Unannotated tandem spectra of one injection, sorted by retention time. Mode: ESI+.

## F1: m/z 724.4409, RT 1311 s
724.448 100
722.524 9
722.409 11
721.355 5
708.347 5
537.490 5
500.230 12
479.296 5
477.266 8
473.298 5
465.301 5
455.210 5
432.239 5
399.194 7
398.226 7
397.231 38
395.192 5
381.165 12
354.165 5
347.201 5
339.108 5
338.148 7

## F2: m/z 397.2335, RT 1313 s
397.233 100
395.274 2
379.243 2
377.325 3
360.252 2
350.272 3
345.201 2
335.233 5
322.323 2
317.216 3
309.281 7
308.274 2
306.244 13
296.293 11
291.093 2
288.248 2
281.109 2
263.192 4
261.249 2
110.093 2
106.085 2
105.074 2

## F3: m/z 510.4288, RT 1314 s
510.429 100
508.275 8
496.288 3
495.284 15
493.269 2
477.271 8
476.260 3
381.336 10
380.329 47
375.214 2
355.256 2
336.240 2
323.207 11
322.275 11
308.243 2
305.195 4
295.209 4
281.185 5
109.104 2
108.074 2
105.065 4
98.092 11

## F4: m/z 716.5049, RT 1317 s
716.515 8
714.392 2
702.478 3
701.468 8
700.468 50
699.464 100
683.460 2
682.459 11
681.459 25
663.437 4
475.239 2
430.232 8
426.322 2
395.302 2
392.221 3
377.283 2
375.176 3
309.258 2
308.262 6
297.286 9
294.153 2
282.240 2

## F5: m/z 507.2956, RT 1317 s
507.294 96
505.388 13
476.251 13
475.245 37
471.287 17
457.314 12
446.291 13
433.153 13
429.334 17
396.235 16
380.334 100
371.253 50
355.266 38
353.253 64
335.249 17
323.274 15
319.249 13
316.305 14
308.252 12
301.230 19
109.097 24
98.095 29

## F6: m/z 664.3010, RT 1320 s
664.305 100
662.407 24
661.370 9
653.980 9
648.323 8
647.489 9
647.324 19
551.263 11
523.464 12
509.293 9
507.257 8
479.284 30
437.304 11
416.265 8
389.240 10
376.247 11
341.272 9
322.268 9
302.274 12
282.179 12
265.156 9
98.094 11

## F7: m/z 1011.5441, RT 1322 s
1011.547 11
565.288 3
561.308 4
558.283 5
543.302 2
539.243 2
535.268 2
521.309 2
521.177 2
520.281 8
519.282 26
518.272 52
517.268 100
516.276 2
515.327 2
501.282 8
500.259 10
499.260 15
495.290 5
474.280 2
471.286 3
308.247 2

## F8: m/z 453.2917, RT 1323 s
453.297 4
418.256 9
417.311 3
408.280 4
407.262 25
406.260 100
401.306 3
400.328 7
399.325 15
388.247 10
383.305 3
382.317 10
381.313 29
379.294 3
363.288 5
362.267 10
360.256 5
316.272 3
313.281 3
308.259 3
106.075 3
105.066 3

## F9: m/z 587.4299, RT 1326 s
585.342 78
584.320 58
571.234 35
570.345 55
569.368 59
547.266 38
479.300 100
432.301 35
355.252 95
351.228 36
324.200 35
322.293 36
315.197 74
295.222 62
294.240 56
270.018 41
263.184 38
130.059 44
110.060 52
109.115 74
97.081 36
95.081 54

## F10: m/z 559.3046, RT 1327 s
525.292 8
517.267 24
513.287 7
512.288 6
511.278 22
494.265 26
493.266 83
476.263 9
475.255 20
466.274 19
465.272 100
355.219 9
341.213 31
324.199 13
323.201 31
305.191 17
296.210 14
295.205 37
293.188 6
267.184 11
109.098 7
105.073 9

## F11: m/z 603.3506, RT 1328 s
603.349 100
601.372 6
600.290 3
587.311 3
584.272 3
583.295 3
566.388 9
565.398 16
559.288 3
481.297 5
480.292 12
479.292 24
469.309 4
461.268 3
309.188 3
303.184 3
295.242 5
293.076 3
281.217 3
125.067 5
109.103 4
105.065 4

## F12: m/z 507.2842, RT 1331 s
507.285 100
505.307 2
493.279 2
474.230 2
473.276 2
471.281 2
439.315 2
431.272 3
429.348 2
419.282 2
393.274 3
376.224 2
368.239 2
355.267 3
352.186 2
346.270 2
345.275 2
344.244 7
323.276 2
322.264 3
123.071 2
96.085 2

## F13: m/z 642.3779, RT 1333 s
642.373 100
640.349 2
639.376 1
623.308 1
589.334 1
480.289 1
393.311 1
375.248 1
341.206 1
324.193 1
306.191 1
296.198 1
295.196 1
282.205 1
281.190 1
197.140 1
183.071 1
164.098 3
140.075 1
122.065 1
121.097 1
109.103 2

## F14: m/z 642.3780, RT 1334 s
642.375 100
640.370 1
639.340 1
639.182 1
627.332 1
607.322 1
589.333 1
509.287 1
479.288 2
323.191 1
305.188 1
295.199 1
281.172 1
278.250 1
267.179 1
164.094 6
122.060 1
109.096 1

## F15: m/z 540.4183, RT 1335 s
538.347 17
521.305 16
503.280 16
493.268 67
485.312 12
478.282 27
477.268 19
475.254 15
465.278 100
355.251 18
353.242 30
341.210 60
323.199 67
322.271 27
305.187 39
297.183 15
295.202 59
283.172 15
267.180 22
110.104 13
109.098 34
105.068 18

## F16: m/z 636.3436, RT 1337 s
636.339 6
634.304 3
633.326 3
619.339 3
481.290 6
480.294 38
479.289 100
478.275 3
477.257 2
463.300 2
462.286 5
461.277 13
460.256 2
443.264 3
363.171 3
323.182 4
295.204 3
281.185 7
267.161 2
138.052 2
130.072 3
109.114 3

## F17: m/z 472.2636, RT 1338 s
470.289 12
426.252 12
414.293 7
413.300 56
408.338 8
402.399 9
337.225 13
336.219 100
319.187 8
318.207 27
308.225 16
291.199 8
290.217 37
289.072 8
275.289 8
264.233 16
152.037 13
138.091 8
135.087 7
113.053 10
110.095 8
96.040 7

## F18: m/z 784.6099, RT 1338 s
784.600 100
503.296 6
495.332 6
471.278 12
453.378 8
446.259 7
445.258 14
422.371 7
407.290 7
399.247 13
393.300 7
355.235 6
350.201 6
340.231 13
335.246 6
322.272 7
309.268 6
305.219 6
294.240 13
99.044 6
98.093 14
95.083 6

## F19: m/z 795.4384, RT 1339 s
795.442 100
780.494 14
697.405 22
696.363 40
596.312 13
583.291 18
519.142 13
507.262 23
497.246 12
484.216 14
483.256 14
471.318 15
447.730 17
443.289 14
435.270 13
422.223 13
413.233 14
411.207 21
407.212 14
398.228 15
362.229 26
340.252 13

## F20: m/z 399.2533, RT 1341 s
383.338 38
382.279 26
380.289 42
379.345 31
369.213 28
365.218 32
364.262 38
363.277 86
358.217 32
357.276 31
341.078 26
337.279 31
333.247 100
331.226 34
309.285 28
294.246 35
280.118 30
272.199 28
119.079 26
107.045 68
103.053 31
91.044 41

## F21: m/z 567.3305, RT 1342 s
565.290 100
564.300 7
553.325 5
551.282 9
549.291 7
548.291 14
547.279 18
524.289 7
523.281 8
507.286 12
482.297 6
439.231 6
416.258 7
375.194 5
356.268 10
355.265 14
337.250 6
295.201 10
294.232 5
277.152 9
130.042 12
109.100 6

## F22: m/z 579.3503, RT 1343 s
577.323 21
565.302 26
564.395 18
543.335 47
525.286 41
511.289 45
507.281 18
503.283 22
496.415 20
494.283 36
493.267 41
465.273 100
355.255 43
342.221 22
341.225 19
333.197 20
327.182 21
319.170 18
305.183 36
294.232 40
109.097 25
105.063 29

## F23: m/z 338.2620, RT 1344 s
324.139 11
322.235 26
321.256 10
320.225 32
312.243 12
304.229 11
295.249 13
294.247 100
276.241 21
265.226 13
149.130 9
130.057 8
124.070 10
122.056 13
110.057 8
109.094 31
108.079 18
107.081 29
96.080 11
95.085 25
94.068 16
93.055 11

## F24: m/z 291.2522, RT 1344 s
289.232 24
277.208 37
272.771 5
138.124 27
133.973 32
108.044 100
105.048 21

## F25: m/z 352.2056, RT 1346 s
335.291 68
330.060 26
320.200 30
316.195 38
312.257 34
300.250 27
294.287 27
290.210 91
288.194 48
280.023 32
278.232 62
276.217 29
212.219 27
161.134 25
134.122 27
132.076 100
125.056 30
119.066 29
117.055 54
109.103 34
108.042 30
94.026 27

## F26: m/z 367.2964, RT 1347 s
349.267 6
331.245 6
324.323 100
323.280 47
322.275 96
320.260 15
315.267 13
304.281 5
304.065 6
298.258 15
297.253 58
294.280 7
289.080 6
261.852 7
147.120 6
137.095 6
136.078 13
109.087 11
105.063 11
96.076 8
95.083 7
91.062 5

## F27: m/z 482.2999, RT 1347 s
480.240 32
466.299 45
465.260 25
464.276 28
449.275 30
437.299 26
436.294 100
429.333 39
406.353 24
389.297 29
364.277 38
355.256 23
337.269 29
323.275 61
322.271 32
309.252 36
308.263 46
293.132 28
282.243 40
109.095 25
107.073 25
94.059 30

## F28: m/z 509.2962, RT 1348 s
509.299 53
507.343 24
495.288 26
491.294 23
478.272 30
477.278 100
462.252 21
461.250 48
460.246 56
459.263 17
443.249 14
442.233 50
432.243 14
424.226 18
415.241 12
390.218 12
323.194 24
293.195 12
281.187 30
279.177 15
107.082 15
105.071 12

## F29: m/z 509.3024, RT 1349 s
507.289 18
495.279 62
491.306 27
478.279 64
477.269 100
475.270 31
461.258 22
460.248 83
459.254 31
442.236 76
432.247 16
424.234 37
414.239 17
323.203 23
322.275 18
305.185 24
294.254 19
281.190 41
279.176 25
138.058 17
119.093 21
105.077 16

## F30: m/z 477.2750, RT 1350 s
477.278 100
475.253 25
462.289 12
461.332 16
460.255 48
459.287 14
442.394 8
442.220 32
433.233 11
432.277 11
423.251 10
416.255 8
409.861 8
324.206 9
323.194 10
322.284 7
294.237 8
282.189 16
265.174 13
138.051 14
117.069 11
107.045 10

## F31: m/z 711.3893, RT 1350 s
711.394 100
709.404 9
708.453 6
680.571 5
581.213 5
537.468 5
525.287 5
509.487 5
479.288 8
427.876 5
426.226 7
415.289 5
389.284 5
353.257 6
345.146 7
323.202 5
316.109 10
277.186 7
268.144 5
263.179 5
257.125 5
107.086 5

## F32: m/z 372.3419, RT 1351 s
372.345 69
370.393 100
369.375 13
355.257 25
337.287 9
329.248 8
325.332 34
315.231 9
312.291 16
311.293 32
305.274 10
296.264 11
281.108 8
130.047 11
123.127 16
119.083 13
109.093 21
105.063 29
100.099 10
95.083 21
95.009 8
93.063 23

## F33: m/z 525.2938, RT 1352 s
523.363 30
522.325 13
509.308 16
508.282 16
507.323 16
493.275 10
479.280 9
478.279 29
477.268 100
461.244 14
460.246 34
459.261 8
442.230 31
433.267 12
432.268 11
392.308 14
371.260 9
322.268 19
296.229 8
281.186 10
109.101 14
105.066 9

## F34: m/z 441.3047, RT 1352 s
439.316 7
424.301 8
423.289 7
340.231 34
339.231 100
322.227 12
321.221 66
311.223 11
308.245 6
303.219 7
293.223 14
281.191 14
277.189 5
271.202 5
269.182 6
263.178 7
261.167 5
129.069 8
117.069 5
109.100 13
107.075 6
105.071 8

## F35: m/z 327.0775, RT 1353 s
327.079 100
321.250 2
311.240 2
310.243 9
309.257 12
309.093 2
308.218 2
307.241 2
283.227 2
279.153 2
275.188 2
257.090 2
254.197 5
251.033 2
239.173 2
170.047 2
165.135 2
147.117 2
109.091 4
105.058 2
95.084 2
91.044 2

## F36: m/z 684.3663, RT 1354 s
684.368 100
682.493 11
682.393 12
681.332 8
670.396 5
667.311 6
651.327 6
571.312 4
549.281 5
487.266 5
482.262 5
476.297 5
472.317 5
471.316 4
437.301 6
383.291 5
375.197 5
374.249 7
356.251 5
277.170 7
273.159 7
268.168 5

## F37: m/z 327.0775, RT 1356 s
327.079 100
320.808 4
311.166 3
310.244 4
309.260 13
309.125 3
308.251 8
292.222 3
290.273 3
279.140 3
275.217 3
253.193 3
233.187 3
179.056 3
126.036 4
115.057 3
110.100 3
106.064 3
105.066 5
103.046 3
98.000 3
95.078 3

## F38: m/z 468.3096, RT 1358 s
466.295 6
450.289 9
449.264 5
432.282 8
404.290 6
379.292 4
364.280 7
352.216 6
336.262 5
334.281 8
332.221 4
318.282 4
314.270 9
314.115 5
313.272 100
295.249 6
254.163 5
155.088 4
145.045 4
110.056 7
105.074 7
91.050 9

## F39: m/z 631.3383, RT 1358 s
631.341 27
629.378 6
614.328 3
613.359 4
497.284 4
496.280 21
495.283 46
480.293 6
479.278 13
478.282 34
477.275 100
460.261 5
459.271 10
449.264 3
441.249 4
431.256 4
303.163 3
293.174 3
279.171 9
277.160 5
109.093 3
91.048 2

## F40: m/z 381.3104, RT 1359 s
381.315 22
379.212 11
363.257 10
353.136 7
348.259 12
347.224 7
338.267 17
334.259 7
323.266 11
322.272 100
320.251 15
319.193 7
309.260 19
289.180 6
279.235 11
279.155 7
143.109 7
126.049 7
122.081 8
109.053 6
108.084 16
107.091 12

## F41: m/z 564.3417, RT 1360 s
562.333 22
548.287 15
547.283 33
512.289 17
511.282 13
496.292 24
495.279 100
494.264 31
493.279 21
477.291 13
467.273 24
466.274 49
465.268 38
355.159 13
343.212 17
324.210 11
323.210 10
322.276 10
296.202 23
295.210 32
293.184 12
287.190 10

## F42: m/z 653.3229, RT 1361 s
653.321 100
651.745 2
651.379 8
637.318 7
636.328 5
633.344 3
617.398 3
615.353 2
564.276 2
518.285 3
517.267 19
500.270 4
499.266 4
482.232 2
481.348 4
481.236 4
407.229 3
392.277 2
366.261 3
344.246 2
321.061 2
311.155 4

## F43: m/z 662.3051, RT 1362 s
660.446 82
659.442 39
643.438 36
643.323 44
642.424 45
633.354 61
627.367 38
618.326 59
357.272 43
355.255 100
342.243 36
341.204 43
321.190 42
305.253 44
296.207 45
295.219 48
294.127 35
265.138 35
264.199 34
109.096 78
105.073 38
103.061 44

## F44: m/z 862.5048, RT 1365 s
847.469 73
846.473 100
832.023 18
795.417 21
756.426 19
566.390 14
551.287 16
533.266 17
530.325 15
511.271 13
508.320 15
474.302 14
432.179 14
429.236 15
415.183 16
358.238 44
357.225 13
344.223 15
338.235 19
305.208 13
274.169 14
144.098 15

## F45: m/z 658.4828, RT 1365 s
656.518 14
656.375 19
655.425 20
643.363 14
642.430 27
641.429 16
639.304 37
625.329 10
541.291 10
491.286 11
486.268 15
479.295 32
477.330 10
433.222 13
432.234 10
411.297 12
338.271 13
324.213 10
323.191 15
109.096 22
101.055 100
100.066 10

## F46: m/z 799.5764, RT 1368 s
765.527 9
764.581 12
763.558 15
746.599 10
688.315 7
675.386 5
635.797 5
477.395 5
471.364 7
470.353 13
462.112 7
392.274 6
374.275 48
373.272 100
369.248 5
356.279 23
355.261 81
338.252 7
337.263 9
285.220 5
161.114 5
122.054 6

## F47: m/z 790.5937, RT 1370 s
775.497 4
774.558 5
773.528 10
755.397 4
605.547 4
604.531 45
603.534 100
463.285 4
461.327 7
457.309 5
407.294 4
405.309 4
387.203 4
382.325 4
347.176 4
339.298 9
291.237 7
130.036 5
124.115 3
115.074 4
109.101 9
95.082 7

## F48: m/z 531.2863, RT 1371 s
531.284 100
529.330 4
516.298 5
515.275 4
513.315 6
497.335 5
496.294 8
495.282 29
494.264 4
479.292 4
477.268 16
458.308 3
441.298 3
394.278 3
341.251 6
323.195 11
322.029 4
306.179 7
277.161 4
122.058 4
119.084 5
109.099 5

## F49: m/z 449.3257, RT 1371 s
447.285 19
432.289 26
415.288 14
412.356 26
407.288 32
399.323 73
395.277 17
387.265 45
381.317 38
380.292 16
379.297 100
365.214 18
355.250 22
348.251 14
333.294 34
308.255 26
293.173 14
282.254 15
277.211 22
105.060 22
95.073 14
94.060 24

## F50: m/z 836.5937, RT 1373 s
836.595 100
821.427 20
820.583 23
804.345 19
725.536 20
566.311 23
527.162 19
517.283 18
509.299 33
507.243 23
468.263 31
467.129 18
460.253 26
457.318 19
452.307 20
441.236 18
427.270 21
413.289 30
402.250 20
322.245 22
292.216 18
133.091 18

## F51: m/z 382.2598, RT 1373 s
380.260 44
365.257 10
364.256 14
346.281 5
341.282 7
339.286 5
338.264 44
336.248 24
321.255 6
320.255 24
318.232 4
295.287 25
294.278 100
292.268 9
276.265 5
124.034 4
122.056 4
112.073 8
108.083 7
107.070 5
94.061 12
91.049 18

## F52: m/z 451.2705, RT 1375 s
449.325 52
436.289 43
435.273 26
407.316 27
406.295 51
400.323 33
399.326 82
387.262 74
383.338 28
381.311 100
380.289 30
379.290 89
334.283 30
333.284 50
322.269 33
308.263 30
300.121 24
294.233 75
290.201 28
122.057 30
105.067 36
94.069 26

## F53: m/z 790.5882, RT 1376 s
790.590 61
776.533 3
775.542 13
773.551 14
629.154 3
604.543 30
603.533 100
432.297 8
431.449 4
431.290 25
408.318 6
407.288 6
349.256 7
341.220 3
339.287 5
320.245 3
294.235 3
292.213 3
291.224 3
109.100 4
107.082 3
96.073 3

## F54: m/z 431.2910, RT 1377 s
431.288 100
429.292 15
415.308 5
413.268 4
412.286 6
405.751 4
395.300 4
386.287 5
361.340 5
350.175 5
335.189 6
320.260 6
316.219 5
312.288 11
311.302 6
304.021 4
293.255 5
291.213 6
111.123 5
100.068 4
99.076 4
91.059 5

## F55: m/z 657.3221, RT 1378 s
655.407 70
654.331 100
640.302 54
639.321 51
625.345 34
623.363 34
621.461 46
621.344 51
620.448 64
547.285 32
491.282 50
479.290 85
390.256 32
327.192 44
323.192 62
322.296 38
294.256 39
281.187 35
265.057 36
130.031 56
106.073 44
101.052 36

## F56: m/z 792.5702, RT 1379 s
792.574 100
783.229 3
777.529 3
776.536 14
775.528 18
701.209 3
635.366 4
606.541 3
605.543 3
604.538 25
603.692 4
603.528 35
591.345 4
500.262 3
477.323 4
475.284 4
431.310 6
340.286 3
339.295 4
133.080 4
123.055 2
109.096 2

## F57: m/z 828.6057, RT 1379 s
828.611 100
814.516 13
812.601 14
793.587 27
792.583 19
775.581 20
749.594 20
748.619 13
731.595 27
730.570 18
622.351 15
439.315 28
438.334 22
423.311 13
422.272 15
422.172 13
421.310 65
405.262 16
378.287 13
356.272 15
338.252 18
278.240 14

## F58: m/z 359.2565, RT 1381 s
357.184 39
340.246 55
327.179 34
325.217 41
323.219 39
305.186 41
297.215 40
294.238 40
283.195 50
278.234 50
263.159 41
256.131 37
156.096 40
153.133 45
124.075 38
123.114 89
121.114 39
116.058 37
107.079 100
105.074 46
100.069 32
95.083 63

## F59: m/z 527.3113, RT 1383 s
527.311 18
525.319 23
497.285 8
496.289 24
495.286 100
493.283 8
478.271 8
477.276 55
467.282 8
465.257 6
459.257 6
355.233 8
324.205 13
323.203 68
321.140 8
306.200 8
305.187 38
296.209 8
295.203 32
277.190 8
109.099 11
105.068 6

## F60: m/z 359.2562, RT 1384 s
359.259 100
343.247 48
340.354 24
340.243 29
327.074 28
325.221 31
322.225 25
301.131 41
298.243 31
293.203 35
284.213 26
278.204 27
272.053 23
266.152 22
206.245 32
113.097 35
112.110 21
109.098 48
107.065 26
96.085 44
93.070 42
91.054 62

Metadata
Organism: Bacillus subtilis
Acquired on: micrOTOF-Q II
Sample: insecticidal activity class: C; material: bacterial culture extract; method: C18 reverse phase, ESI positive, micrOTOF-Q II; extract: ethyl acetate; medium: A1 liquid medium
Data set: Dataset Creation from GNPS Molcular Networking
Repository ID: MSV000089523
